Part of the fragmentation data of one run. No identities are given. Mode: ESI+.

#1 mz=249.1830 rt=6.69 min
mz,intensity
84.9604,100
199.9745,87
137.0625,85
169.0010,76
174.9069,76
207.9685,76
211.0036,67
120.9917,64
107.0862,62
148.9396,62
230.0698,60
209.8847,58
186.9490,56
208.9346,56
225.0425,56
83.0485,45
156.0113,45
207.1001,42

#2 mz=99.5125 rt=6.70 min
mz,intensity
97.0099,100
88.0049,76
87.0050,32
83.9966,23
96.0096,22
98.0053,15
89.0010,14
78.0030,9
90.9497,8

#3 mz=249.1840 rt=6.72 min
mz,intensity
249.1846,100
206.9725,14
173.0436,11
208.9657,11
124.0931,11
234.9923,11
191.9357,9
143.9306,9
219.0921,9
217.0628,8
227.0021,8
222.9356,7
207.9823,6
203.0592,6
205.1243,5
220.1420,5
207.1328,5
189.9630,4

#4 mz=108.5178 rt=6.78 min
mz,intensity
87.0058,100
96.0099,40
107.0154,17
95.0090,11
86.0057,11
77.9988,9
82.0670,8
88.0019,4

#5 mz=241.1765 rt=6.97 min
mz,intensity
241.1784,100
141.9570,47
159.9718,32
157.9787,25
185.9842,25
219.0161,23
111.0452,21
217.1193,20
167.9977,19
181.0807,19
223.0365,19
218.9702,18
185.8626,18
184.9845,16
128.9856,15
137.0931,15
175.0293,15
201.0398,14

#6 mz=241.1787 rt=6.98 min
mz,intensity
241.1755,100
159.9674,39
185.9875,34
219.0122,32
141.9589,25
167.1394,21
120.0130,19
113.9611,19
227.0184,19
124.0923,18
208.9862,17
200.0843,17
228.0614,16
149.9901,16
153.0108,15
182.0969,14
203.9740,14
95.0776,13

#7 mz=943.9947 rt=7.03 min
mz,intensity
943.9956,100
914.0920,21
929.4371,16
168.0640,15
869.4655,15
138.1338,15
83.0236,11
857.9348,11
915.6354,11
860.5538,11
421.6685,10
218.9658,10
84.0446,9
176.0846,9
581.2524,9
891.0873,9
155.1199,9
304.2023,9

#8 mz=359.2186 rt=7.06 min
mz,intensity
301.1263,100
225.0858,91
322.8843,79
351.8762,79
295.1294,72
169.0673,68
233.8382,68
254.8714,68
284.8538,64
341.2522,64
77.0008,62
137.9646,62
157.0137,62
319.8647,62
77.0215,60
84.9620,60
88.0802,57
95.0099,57

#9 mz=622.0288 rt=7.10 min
mz,intensity
622.0280,100
540.0064,14
225.9333,6
243.9431,4
558.0287,4
352.9433,3
455.9868,3
290.9220,3
246.9209,2
267.9374,2
413.9760,2
268.9280,2
331.9684,2
391.9741,2
290.0001,2
336.9534,2
247.9341,2
245.9399,2

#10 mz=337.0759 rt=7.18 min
mz,intensity
337.0768,100
278.2346,13
174.0932,12
207.1035,11
285.1917,10
83.0218,10
289.1079,10
247.1312,10
313.2101,10
152.0673,10
276.9432,10
189.1181,9
287.8951,8
152.9965,8
305.0546,8
159.0240,8
292.8443,8
313.8860,8

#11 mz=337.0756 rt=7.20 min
mz,intensity
337.0772,100
289.2167,10
173.0403,8
125.0207,8
109.1012,8
156.8875,7
303.2156,7
148.0488,6
333.8878,6
193.0148,6
185.0119,6
234.2263,6
315.8952,6
184.8792,5
280.9837,5
299.0567,5
187.0776,5
230.0416,5

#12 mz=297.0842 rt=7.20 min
mz,intensity
281.0508,100
283.0350,68
266.9967,61
279.2324,28
248.9886,26
190.9994,24
223.0259,18
265.0152,18
282.0590,18
139.0074,17
215.1593,17
284.0347,16
125.1185,16
145.1046,15
91.0563,15
178.0947,14
277.1626,14
190.1785,13

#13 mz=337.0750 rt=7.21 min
mz,intensity
337.0771,100
335.2120,6
317.1800,4
291.1184,4
208.8831,4
319.2175,3
314.9219,3
303.2318,3
157.1089,3
176.9180,3
141.9872,3
212.8763,3
228.0364,3
118.9470,2
146.0742,2
135.9235,2
327.2797,2
319.0060,2

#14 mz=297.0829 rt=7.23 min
mz,intensity
283.0308,100
266.9984,50
281.0520,46
225.0439,45
248.9898,43
282.0479,32
268.0042,26
265.0203,24
191.0017,23
269.0026,20
123.1144,15
139.0055,14
180.0027,14
193.0836,14
208.8874,14
279.2294,14
266.0224,14
282.2875,14

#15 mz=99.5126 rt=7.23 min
mz,intensity
97.0103,100
87.0078,32
88.0058,27
98.0072,21
78.9983,9
95.9989,7
83.0867,6
97.9323,4

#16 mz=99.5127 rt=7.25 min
mz,intensity
97.0103,100
88.0040,45
89.0029,24
87.0059,18
98.0076,16
78.9994,11
96.0097,9
77.9994,6
93.9985,4

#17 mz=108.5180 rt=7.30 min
mz,intensity
96.0097,100
77.9994,54
87.0040,42
77.0154,16
100.0141,15
77.0001,15
97.0074,14
107.0109,13
98.0133,12
86.9458,11
97.0300,11
87.0270,10
96.0346,10
88.0033,5

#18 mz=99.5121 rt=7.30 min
mz,intensity
88.0049,100
97.0099,92
78.9999,34
96.0097,27
94.0248,12
89.0020,11
87.0034,9
96.0333,8

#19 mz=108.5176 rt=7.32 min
mz,intensity
87.0043,100
96.0106,55
81.9996,36
98.0160,30
97.0100,24
95.0121,22
86.0066,19
106.0160,19
88.0227,18
78.0009,17
105.0148,17
89.9427,17
77.0022,15
98.0003,15
89.0117,9
87.0764,7

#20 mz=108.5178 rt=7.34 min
mz,intensity
87.0033,100
96.0103,65
86.0077,49
106.0345,49
95.0104,27
90.9062,20
91.0530,12

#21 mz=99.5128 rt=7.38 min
mz,intensity
97.0091,100
88.0056,47
98.0072,42
96.0125,38
87.0045,31
78.9999,15
97.0302,15
79.0161,9
88.0261,9
83.9966,7
89.0015,5

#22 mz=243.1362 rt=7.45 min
mz,intensity
243.1381,100
159.9692,27
185.9836,20
141.9558,11
159.9484,11
160.9677,10
201.1854,9
202.0108,9
172.1446,8
203.1458,8
224.1787,8
109.0968,8
144.9593,8
214.9180,8
158.0103,7
165.9173,7
113.9761,7
83.0857,7

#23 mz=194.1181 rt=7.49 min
mz,intensity
143.9808,100
170.9964,89
131.0689,77
136.0482,71
135.0443,68
123.9660,63
133.9344,59
174.9593,55
174.9893,54
116.9991,50
83.0409,48
187.9582,48
154.9673,32

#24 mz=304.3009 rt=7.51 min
mz,intensity
304.3023,100
212.2373,33
91.0532,32
176.9563,23
286.8705,15
243.1743,14
247.1757,13
149.1343,13
213.2438,13
301.8613,12
234.9550,11
282.0230,11
151.1059,11
199.0598,11
198.1916,10
257.8716,10
243.2360,10
262.0094,10

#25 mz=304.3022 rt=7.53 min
mz,intensity
304.3004,100
212.2378,38
91.0537,20
294.9134,9
243.0294,8
144.0922,7
193.1181,7
215.0907,7
155.1089,7
213.2442,6
257.9856,6
285.1124,6
210.9248,6
131.9297,5
203.0240,5
255.8109,5
302.2990,5
153.9273,4

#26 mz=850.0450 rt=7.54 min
mz,intensity
808.0009,100
850.0416,27
809.0046,15
563.9802,13
504.5137,11
812.0424,11
510.7466,10
129.0998,10
521.8796,9
98.9915,9
398.8213,9
120.0821,8
651.0599,8
675.9635,8
255.1193,8
599.8904,8
824.0153,8
157.0146,8

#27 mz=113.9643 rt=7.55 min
mz,intensity
113.9641,100
99.0070,24
100.0099,24
91.0022,19
90.0013,15
80.9968,15
111.0296,14
98.0079,14
108.0108,13
90.9483,12
109.0098,12
82.0040,11
100.9430,11
110.0152,10
88.0029,9

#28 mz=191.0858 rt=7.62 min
mz,intensity
191.0850,100
123.9633,43
189.0671,40
165.0714,26
156.8893,20
135.0249,17
133.0642,16
170.9483,16
180.0037,15
156.8652,13
102.9477,13
133.9714,13
135.0796,11
121.9539,10
163.0583,10
75.9360,10
182.9809,9
141.9676,9

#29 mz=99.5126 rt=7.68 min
mz,intensity
97.0104,100
88.0044,91
89.0009,26
96.0089,22
78.9996,17
87.0064,17
98.0016,11
76.9341,8
82.9988,8
81.9562,7
97.9576,7

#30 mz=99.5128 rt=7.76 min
mz,intensity
97.0097,100
96.0109,33
88.0044,23
87.0053,20
98.0073,16
77.9979,8
88.0234,7
78.9962,7
89.0015,7
87.9854,5
79.0174,4
92.0059,4
93.9993,4
97.9564,4

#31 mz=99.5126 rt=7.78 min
mz,intensity
97.0097,100
88.0046,28
89.0022,19
78.9984,13
87.0043,11
96.0083,5
92.9424,4

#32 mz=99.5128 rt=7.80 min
mz,intensity
97.0098,100
88.0055,74
98.0055,35
87.0056,30
78.9980,19
83.9990,15
87.9264,11
88.0281,9
96.8946,7
86.0047,7
79.9964,7

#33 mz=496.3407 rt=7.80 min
mz,intensity
496.3466,100
184.0764,62
104.1066,39
194.9540,15
407.6772,14
344.9941,12
280.9333,12
280.8790,11
156.8889,10
258.1052,10
397.2177,10
473.4373,10
324.9138,9
367.6839,9
417.8968,9
147.0463,9
436.3836,9
486.0868,9

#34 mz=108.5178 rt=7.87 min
mz,intensity
87.0040,100
96.0106,30
97.0098,27
106.0135,17
98.0133,11
75.9996,10
77.9982,9
105.0117,8
90.9024,4
90.9477,4

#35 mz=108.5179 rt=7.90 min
mz,intensity
96.0091,100
105.0152,84
106.0153,49
88.0053,42
87.0042,39
86.0279,31
77.0808,28
99.0155,25
78.0023,24
89.0024,21
82.9965,20
90.8999,19
99.9416,15
97.0120,8

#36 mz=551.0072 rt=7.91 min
mz,intensity
527.9922,100
537.9971,99
526.9943,50
115.9609,33
536.9961,32
151.9887,29
509.9980,28
529.4915,27
528.9830,23
336.8988,22
470.7044,21
529.0131,21
229.9283,20
247.9288,20
113.9664,20
210.9184,19
499.6578,19
505.0532,19

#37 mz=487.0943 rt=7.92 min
mz,intensity
487.0925,100
485.1213,18
358.1989,16
423.4557,14
133.0863,13
225.0392,11
192.0043,11
291.9860,11
286.1441,11
383.1644,10
270.9689,10
326.0321,10
371.2701,10
449.2801,10
81.0721,9
349.1866,9
437.1678,9
114.9621,9

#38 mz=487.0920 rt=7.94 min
mz,intensity
487.0876,100
83.0238,18
287.2835,14
189.0080,12
384.8595,11
215.0648,10
322.9039,10
398.6641,9
426.9450,9
161.0239,8
353.7049,8
454.9725,8
444.7957,8
139.0143,8
174.8981,8
365.1364,8
371.2211,7
289.8398,7

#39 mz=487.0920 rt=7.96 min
mz,intensity
487.0947,100
402.8116,10
402.9680,9
314.8909,9
424.8655,9
469.0138,9
443.4969,8
402.2302,8
469.1657,8
464.8080,8
180.9830,7
273.8150,7
348.9652,7
310.2768,7
319.7318,7
99.9865,7
315.8050,7
115.9682,6

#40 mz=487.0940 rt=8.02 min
mz,intensity
487.0909,100
431.0248,17
302.1698,17
202.0338,16
485.1225,16
224.0704,16
294.1512,16
313.8288,15
348.7159,15
316.9182,14
419.1768,14
322.0329,14
353.2121,14
438.8265,14
442.1486,14
400.6943,13
425.2064,13
254.8406,13

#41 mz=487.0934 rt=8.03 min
mz,intensity
487.0966,100
197.0779,11
204.1091,11
135.0901,10
433.3179,10
421.8286,10
256.9921,9
312.9466,9
173.9796,9
193.9586,9
145.0177,9
403.0684,9
111.0763,8
179.1102,8
437.1864,8
168.9963,8
400.7463,8
444.1775,8

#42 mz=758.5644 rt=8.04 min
mz,intensity
184.0733,100
758.5645,24
124.9986,15
219.0059,11
321.2297,11
107.0853,10
181.0875,9
201.1315,9
312.2444,9
348.7255,8
454.3008,8
80.9478,8
232.1792,8
443.0359,8
224.1770,7
658.5553,7
599.7905,7
623.2005,7

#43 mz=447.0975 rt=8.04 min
mz,intensity
415.2927,100
118.9554,95
399.8715,90
349.7567,85
401.7148,85
437.1895,75
341.0135,73
175.0339,66
116.0717,64
112.0084,59
430.0850,59
338.9300,58
431.2049,58
173.8954,54
243.9246,54
383.1444,54
150.9435,53
368.3766,53

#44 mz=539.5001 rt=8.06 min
mz,intensity
537.3394,100
507.4795,16
498.4855,10
537.2771,9
306.9055,8
141.9557,7
537.3879,7
99.0429,7
260.8701,7
286.9581,7
510.5298,7
408.2004,6
283.2909,6
193.0128,6
510.6963,6
536.5393,6
326.9844,6
331.9167,6

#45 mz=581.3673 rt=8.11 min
mz,intensity
581.3733,100
537.9838,6
316.8634,6
94.0701,5
284.8499,5
251.1248,5
539.7590,5
335.1784,5
541.9316,5
127.0365,5
290.9051,5
298.9867,5
187.0558,5
196.9169,5
302.9261,5
374.9861,4
178.1000,4
507.7672,4

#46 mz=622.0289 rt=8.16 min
mz,intensity
622.0304,100
540.0089,11
227.9254,8
245.9386,8
477.9923,5
558.0278,4
269.9530,4
287.9405,4
455.9983,4
413.9728,3
477.0009,3
228.9090,3
478.9576,3
577.7110,3
247.9317,3
289.9453,3
552.7292,3
402.7354,3

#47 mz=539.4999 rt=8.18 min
mz,intensity
498.4936,100
537.3378,38
537.2956,23
273.9350,22
477.0317,20
159.9776,20
361.2142,20
177.0523,18
456.8102,18
398.8702,18
380.6600,17
153.0568,16
174.9569,16
230.8197,15
253.8339,15
280.9414,15
281.0653,14
234.0030,14

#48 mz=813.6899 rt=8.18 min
mz,intensity
184.0718,100
636.9446,15
427.0450,15
281.0079,14
671.5479,13
170.9533,13
393.2192,12
185.0616,12
294.8604,12
86.0996,12
307.0829,12
637.7662,11
763.0500,11
84.0745,11
306.8387,10
625.2110,10
350.9171,9
485.8440,9

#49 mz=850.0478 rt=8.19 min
mz,intensity
808.0010,100
809.0067,12
563.9667,12
675.9833,11
289.9403,11
245.9353,10
318.2212,10
623.6805,10
809.9963,9
116.0290,9
250.9089,9
268.0086,8
173.9953,8
468.7826,8
767.0969,8
339.9319,7
401.7254,7
227.9207,7

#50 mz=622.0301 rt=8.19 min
mz,intensity
622.0327,100
540.0029,11
477.9926,5
246.9210,4
558.0138,4
268.9262,3
352.9464,3
393.9692,3
351.9709,3
416.9652,3
222.9330,2
244.9322,2
329.9605,2
245.9477,2
413.9870,2
223.9386,2
354.9396,2
520.2698,2

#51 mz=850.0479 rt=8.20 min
mz,intensity
808.0058,100
809.0053,16
543.9729,11
646.7847,10
675.9907,9
123.0783,9
417.0295,7
236.9606,7
807.0728,7
809.9928,7
528.8199,7
731.7432,7
246.9176,6
246.8062,6
806.5364,6
108.0786,5
617.2016,5
200.9573,5

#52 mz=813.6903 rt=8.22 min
mz,intensity
184.0727,100
86.0971,22
813.6969,16
811.6044,11
579.8032,11
810.6346,11
87.1027,10
241.0787,10
124.9994,9
162.1340,8
578.9724,8
181.9512,8
810.5878,8
168.8642,7
355.0957,7
131.0370,7
402.1898,7
494.5994,7

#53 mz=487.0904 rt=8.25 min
mz,intensity
487.0902,100
169.8788,12
177.1179,12
323.4007,12
427.0654,12
446.2674,10
170.9946,10
305.0036,10
321.2390,10
309.0310,10
268.7550,9
385.9626,9
230.8263,8
336.8354,8
411.9783,8
416.9143,8
195.0334,8
425.2684,8

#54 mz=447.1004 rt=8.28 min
mz,intensity
224.0645,100
225.0443,78
99.0472,57
208.0315,57
223.0597,46
249.0673,46
367.3665,46
161.0929,45
429.0979,44
183.0347,43
275.8286,43
343.8706,43
194.9620,41
83.0220,39
136.0688,39
294.8537,39
359.0427,38
216.9813,37

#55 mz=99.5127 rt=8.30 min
mz,intensity
97.0093,100
88.0051,64
98.0071,27
87.0035,19
78.9988,16
89.0025,8
96.0104,7
77.9986,7
97.0307,4
88.8949,4
79.9981,4
95.9873,3

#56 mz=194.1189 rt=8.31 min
mz,intensity
194.1168,100
135.0439,44
190.8293,23
123.0853,19
156.8995,15
154.9693,15
172.9738,14
174.8984,14
153.9541,13
133.9326,10
133.0001,10
175.9973,10
191.0045,6

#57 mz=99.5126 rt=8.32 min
mz,intensity
97.0089,100
88.0042,60
98.0048,27
78.9993,23
96.0098,17
87.0044,15
89.0011,12
77.9979,7
90.9463,6
75.9367,5
79.9982,4
89.9532,4
81.9602,3

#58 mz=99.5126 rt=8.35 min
mz,intensity
97.0110,100
88.0044,62
89.0004,19
98.0085,17
96.9149,7
87.0053,5
81.0345,5
85.0225,4

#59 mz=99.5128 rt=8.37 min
mz,intensity
97.0101,100
88.0040,65
98.0070,36
89.0038,21
87.0028,20
78.9972,8
97.0447,7
83.9388,7
92.9458,7
83.9976,7
78.9898,6
97.9848,6
79.9954,6

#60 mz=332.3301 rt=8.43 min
mz,intensity
332.3286,100
240.2738,19
266.8903,11
101.0952,10
102.0957,10
218.0467,10
207.1311,9
217.9924,9
79.0081,9
91.0537,9
230.8974,9
305.2137,8
228.9886,8
319.3345,8
165.0986,8
159.1139,7
208.9075,7
249.9915,7

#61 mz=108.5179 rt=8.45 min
mz,intensity
96.0088,100
98.0152,36
87.0052,32
107.0162,25
77.9998,24
94.0134,20
105.0141,18
89.1248,17
106.0145,15
82.9955,14
88.0025,14
99.0136,12
98.1015,11
99.9463,7
97.0089,4

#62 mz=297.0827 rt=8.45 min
mz,intensity
283.0315,100
283.0623,88
231.8954,85
267.0039,73
262.9178,71
190.9987,64
258.9104,60
248.9907,55
215.8964,53
246.2173,53
139.0859,51
109.0639,48
210.8843,46
234.9600,46
257.2542,46
257.2360,45
177.9043,44
279.2378,42

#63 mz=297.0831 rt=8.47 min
mz,intensity
283.0332,100
281.0539,97
267.0000,74
248.9881,61
282.0545,50
265.0231,49
225.0427,40
290.8498,23
205.0218,23
97.1017,22
155.9081,21
207.0350,21
91.0583,20
209.0158,20
232.8884,20
233.9422,20
285.0302,20
183.1721,19

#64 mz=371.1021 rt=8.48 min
mz,intensity
355.0672,100
356.0717,54
285.0083,53
91.0553,33
267.0016,32
268.9815,26
357.0683,25
286.0085,23
169.0333,22
281.0440,21
156.8889,18
191.1023,16
268.0038,15
299.0610,15
248.9911,14
113.0583,12
147.9803,12
250.9676,12

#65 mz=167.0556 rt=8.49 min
mz,intensity
84.9587,100
149.0453,47
133.0134,18
122.0304,11
135.0178,11
161.9967,10
102.9652,10
121.0640,10
151.0482,10
167.0580,10
114.9999,9
125.9842,9
142.9642,9
83.9282,8
151.0236,8
135.9659,7
124.0859,6
132.0612,5

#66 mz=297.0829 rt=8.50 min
mz,intensity
281.0529,100
283.0327,89
265.0217,62
266.9985,49
248.9904,42
225.0449,37
282.0520,36
209.0099,19
207.0302,17
195.0021,12
191.0004,11
267.9973,11
228.9994,10
199.8373,10
115.9660,10
206.0140,10
215.8876,10
256.9189,9

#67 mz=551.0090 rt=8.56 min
mz,intensity
536.9882,100
527.9871,41
528.4993,31
117.9605,30
115.9701,27
545.9802,25
473.9740,24
267.1352,24
498.9855,24
528.6760,22
537.4971,22
431.1668,20
213.9621,19
528.9964,19
438.2461,19
425.1514,18
529.9868,18
439.4455,17

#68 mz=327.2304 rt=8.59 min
mz,intensity
327.2293,100
263.8905,8
261.8918,7
233.9040,3
262.8930,3
281.9061,3
251.2975,2
125.0233,2
177.9130,2
261.9247,2
288.8816,2
246.1945,2
164.0833,2
195.9619,2
227.9936,2
243.8970,2
212.8853,2
226.8887,2

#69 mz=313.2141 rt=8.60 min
mz,intensity
313.2142,100
233.0230,21
218.8685,16
112.9097,13
274.8410,13
286.9113,13
137.9623,13
247.9095,13
258.0049,13
167.0385,12
209.0335,12
283.1065,12
103.9499,11
210.9744,10
201.0368,9
307.0963,9
129.0738,8
294.2312,8

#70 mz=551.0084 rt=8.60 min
mz,intensity
527.9907,100
536.9946,60
538.0012,52
480.9792,34
526.9984,34
115.9667,32
528.9951,31
488.1624,29
411.9557,28
525.4825,27
133.9758,26
508.4918,25
478.1223,24
453.9462,24
242.9671,22
493.7243,20
528.4360,20
225.0422,20

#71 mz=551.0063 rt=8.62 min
mz,intensity
527.9935,100
536.9984,40
537.9930,36
117.9583,24
537.4952,17
538.9911,17
507.4962,16
221.0163,15
290.8406,15
123.0454,14
527.4454,13
164.1039,13
249.0743,13
299.9268,13
317.1065,13
472.4377,13
147.0440,12
511.9742,11

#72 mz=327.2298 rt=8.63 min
mz,intensity
327.2322,100
261.8961,13
233.9018,10
279.9025,9
243.8889,8
77.0074,7
184.8849,7
224.0278,6
245.8060,6
246.2229,5
207.2100,5
251.9141,5
256.8520,5
95.0180,5
281.1730,5
311.2845,5
75.0281,5
192.9192,5

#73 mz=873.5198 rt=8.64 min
mz,intensity
873.5157,100
184.0717,12
870.5828,10
312.8523,9
521.6686,9
140.0464,8
656.5401,8
104.1093,8
379.6873,8
550.5120,8
584.9764,8
322.7171,8
139.0711,7
869.5833,7
129.1025,7
349.7718,7
590.0073,7
766.8483,7

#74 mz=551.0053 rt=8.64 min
mz,intensity
527.9993,100
537.9961,56
528.9905,43
536.9955,34
117.9594,32
95.0119,23
537.0323,23
528.5031,22
507.4946,17
527.0041,16
483.4872,15
452.0044,15
165.9421,14
192.0203,14
527.4930,14
406.2594,13
344.0109,12
494.3443,12

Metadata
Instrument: maXis 4G
Run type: blank
Dataset: Nobel twin study blood plasma
MassIVE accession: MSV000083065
